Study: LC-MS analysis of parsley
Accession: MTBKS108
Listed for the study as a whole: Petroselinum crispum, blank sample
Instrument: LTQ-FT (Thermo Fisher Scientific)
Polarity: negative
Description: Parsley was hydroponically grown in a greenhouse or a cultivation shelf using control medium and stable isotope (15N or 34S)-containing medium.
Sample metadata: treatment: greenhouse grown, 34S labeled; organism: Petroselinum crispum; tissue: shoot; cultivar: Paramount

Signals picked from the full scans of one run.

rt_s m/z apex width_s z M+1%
2631 357.0815 4.9e4 23 - -
2631 413.1460 4.2e4 23 - -
2631 355.0860 3.6e4 23 - -
2631 827.2241 3.5e4 18 - -
2631 401.1446 2.3e4 40 - -
2631 1007.4808 2.3e4 18 - -
2631 431.1563 2.1e4 18 - -
2631 411.1299 1.9e4 22 - -
2631 457.1343 1.9e4 18 - -
2631 407.1900 1.4e4 18 - -
2635 551.2356 3.3e4 37 - -
2635 649.2359 2.6e4 31 - -
2635 431.1927 1.7e4 42 - -
2635 495.2120 1.6e4 49 - -
2635 1006.4704 1.4e4 33 - -
2635 594.2806 1.3e4 38 - -
2639 637.1390 9.3e4 13 - -
2639 373.1869 7.6e4 23 - -
2639 595.2242 6.8e4 42 1 29
2639 581.3175 4.4e4 63 1 37
2639 535.3122 4.0e4 70 1 27
2639 1041.2465 3.0e4 18 - -
2639 419.1927 2.7e4 23 - -
2639 597.1874 2.7e4 18 - -
2639 385.1503 2.4e4 18 - -
2639 425.1454 2.1e4 18 - -
2639 791.2655 1.8e4 28 - -
2639 583.2254 1.1e4 28 - -
2644 572.2360 6.7e4 18 - -
2644 711.3448 4.8e4 38 1 43
2644 503.1425 3.7e4 23 - -
2644 593.2073 3.1e4 19 - -
2644 731.4044 1.8e4 19 - -
2644 783.3677 1.4e4 45 - -
2644 331.1766 1.1e4 18 - -
2649 547.1307 5.9e4 19 1 29
2649 463.2188 5.0e4 62 1 30
2649 727.3056 4.2e4 19 - -
2649 725.2646 4.1e4 19 - -
2649 320.1505 2.6e4 19 - -
